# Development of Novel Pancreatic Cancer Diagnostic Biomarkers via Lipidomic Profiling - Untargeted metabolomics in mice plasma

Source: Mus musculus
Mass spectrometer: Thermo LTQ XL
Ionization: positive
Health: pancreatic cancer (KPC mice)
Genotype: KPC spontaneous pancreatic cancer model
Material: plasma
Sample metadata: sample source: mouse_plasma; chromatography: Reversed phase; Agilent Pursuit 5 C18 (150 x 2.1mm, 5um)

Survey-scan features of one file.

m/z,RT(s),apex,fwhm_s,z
756.551,368,7.1e5,7,-
115.218,371,4.2e5,5,-
424.449,373,1.1e6,5,-
122.125,376,4.3e5,7,-
920.721,377,5.4e5,5,-
685.432,378,9.6e5,8,-
782.567,379,1.4e6,5,1
663.450,379,8.6e6,6,1
756.551,379,7.0e5,4,-
104.106,380,9.4e5,9,-
145.835,380,7.0e5,4,-
79.075,381,8.1e5,53,-
379.352,381,1.2e7,7,1
703.571,381,4.7e6,4,1
259.189,384,4.9e5,15,-
115.225,384,4.5e5,9,-
806.565,385,2.2e6,7,1
104.106,386,3.6e5,8,-
301.139,388,2.8e5,4,-
149.022,388,2.4e5,10,-
832.580,389,2.4e5,2,-
259.271,392,6.0e5,9,-
782.566,393,2.1e6,6,1
808.581,396,3.9e5,5,1
760.572,399,3.2e5,8,-
115.207,399,3.2e5,4,-
157.083,407,2.2e5,4,-
195.035,409,2.1e5,10,-
259.281,411,7.0e5,14,-
135.101,411,4.1e5,31,-
209.050,411,3.3e5,12,-
281.171,412,3.4e5,7,-
259.202,413,6.6e5,14,-
452.480,414,1.9e6,10,1
758.566,417,2.9e6,7,1
784.581,417,1.7e6,9,1
782.566,417,7.9e5,7,-
810.598,417,6.1e5,5,-
808.582,417,4.3e5,4,-
369.349,418,1.2e7,7,1
